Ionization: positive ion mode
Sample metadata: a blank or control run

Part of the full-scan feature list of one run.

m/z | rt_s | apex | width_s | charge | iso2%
231.062 | 280 | 1.1e4 | 10 | - | -
150.128 | 282 | 1.3e4 | 32 | - | -
263.237 | 282 | 7.1e3 | 14 | - | -
681.482 | 284 | 1.1e4 | 14 | - | -
266.232 | 284 | 8.4e3 | 18 | - | -
292.014 | 286 | 1.2e4 | 24 | - | -
330.203 | 286 | 1.1e4 | 14 | - | -
133.076 | 286 | 1.0e4 | 14 | - | -
274.274 | 286 | 1.0e4 | 10 | - | -
140.118 | 286 | 9.5e3 | 30 | - | -
169.086 | 286 | 8.2e3 | 24 | - | -
202.963 | 286 | 7.4e3 | 14 | - | -
133.134 | 290 | 3.9e4 | 239 | - | -
155.056 | 290 | 2.5e4 | 192 | - | -
155.048 | 290 | 1.6e4 | 65 | - | -
107.061 | 290 | 1.3e4 | 63 | - | -
198.008 | 290 | 1.1e4 | 20 | - | -
179.118 | 290 | 1.1e4 | 18 | - | -
103.051 | 290 | 1.1e4 | 14 | - | -
82.042 | 290 | 9.5e3 | 40 | - | -
153.077 | 292 | 1.8e4 | 91 | - | -
202.144 | 292 | 1.4e4 | 135 | - | -
159.076 | 292 | 1.3e4 | 95 | - | -
167.101 | 292 | 1.1e4 | 58 | - | -
165.986 | 292 | 8.6e3 | 50 | - | -
167.986 | 294 | 1.6e4 | 62 | - | -
365.206 | 294 | 1.5e4 | 77 | - | -
86.072 | 294 | 1.4e4 | 28 | - | -
161.092 | 294 | 1.1e4 | 32 | - | -
124.041 | 294 | 1.1e4 | 18 | - | -
132.066 | 294 | 9.8e3 | 12 | - | -
215.008 | 294 | 9.8e3 | 26 | - | -
385.196 | 294 | 8.8e3 | 16 | - | -
118.082 | 296 | 3.2e4 | 14 | - | -
250.987 | 296 | 2.7e4 | 50 | - | -
138.055 | 296 | 2.1e4 | 34 | - | -
142.061 | 296 | 1.9e4 | 119 | - | -
119.118 | 296 | 1.4e4 | 38 | - | -
270.243 | 296 | 1.4e4 | 38 | - | -
225.123 | 296 | 1.3e4 | 58 | - | -
242.284 | 296 | 1.3e4 | 47 | - | -
90.093 | 296 | 1.1e4 | 14 | - | -
265.003 | 296 | 1.1e4 | 26 | - | -
87.092 | 296 | 1.0e4 | 16 | - | -
135.117 | 296 | 1.0e4 | 16 | - | -
280.263 | 298 | 1.1e5 | 526 | - | -
123.055 | 298 | 1.1e5 | 126 | - | -
212.084 | 298 | 3.4e4 | 107 | - | -
134.118 | 298 | 2.5e4 | 22 | - | -
89.054 | 298 | 1.4e4 | 18 | - | -
176.092 | 298 | 1.4e4 | 16 | - | -
194.129 | 298 | 1.3e4 | 116 | - | -
147.055 | 298 | 1.3e4 | 60 | - | -
119.083 | 298 | 1.3e4 | 48 | - | -
173.067 | 298 | 1.2e4 | 26 | - | -
214.107 | 298 | 9.5e3 | 22 | - | -
610.183 | 300 | 1.5e4 | 213 | - | -
284.285 | 300 | 1.1e4 | 32 | - | -
265.177 | 300 | 9.3e3 | 14 | - | -
229.118 | 302 | 2.3e4 | 176 | - | -
198.112 | 302 | 1.5e4 | 135 | - | -
185.013 | 302 | 1.2e4 | 14 | - | -
112.040 | 302 | 9.0e3 | 20 | - | -
140.057 | 302 | 8.0e3 | 18 | - | -
212.105 | 304 | 3.3e4 | 42 | - | -
185.165 | 304 | 3.1e4 | 28 | - | -
229.146 | 304 | 1.9e4 | 164 | - | -
154.049 | 304 | 1.6e4 | 267 | - | -
261.159 | 304 | 1.4e4 | 103 | - | -
118.069 | 304 | 1.4e4 | 65 | - | -
140.045 | 304 | 1.2e4 | 48 | - | -
166.980 | 304 | 1.1e4 | 38 | - | -
98.060 | 304 | 1.0e4 | 40 | - | -
118.090 | 306 | 2.5e4 | 44 | - | -
231.143 | 306 | 1.3e4 | 50 | - | -
155.154 | 306 | 1.2e4 | 26 | - | -
197.165 | 306 | 9.5e3 | 22 | - | -
130.061 | 308 | 2.9e4 | 143 | - | -
203.081 | 308 | 1.2e4 | 8 | - | -
168.065 | 308 | 1.2e4 | 184 | - | -
118.050 | 308 | 1.2e4 | 30 | - | -
227.175 | 308 | 1.1e4 | 81 | - | -
648.461 | 308 | 1.1e4 | 28 | - | -
196.118 | 308 | 1.0e4 | 28 | - | -
151.096 | 310 | 1.2e5 | 73 | - | -
120.066 | 310 | 3.0e4 | 265 | - | -
149.128 | 310 | 2.8e4 | 20 | - | -
252.575 | 310 | 1.5e4 | 50 | - | -
332.323 | 310 | 1.4e4 | 40 | - | -
229.199 | 310 | 1.4e4 | 239 | - | -
144.065 | 310 | 1.3e4 | 14 | - | -
224.128 | 310 | 1.2e4 | 36 | - | -
183.051 | 310 | 1.2e4 | 38 | - | -
330.203 | 310 | 1.1e4 | 10 | - | -
158.190 | 310 | 1.0e4 | 58 | - | -
266.232 | 310 | 8.8e3 | 10 | - | -
166.117 | 312 | 1.4e4 | 38 | - | -
168.077 | 312 | 1.3e4 | 24 | - | -
230.175 | 312 | 1.3e4 | 62 | - | -
476.305 | 312 | 9.3e3 | 22 | - | -
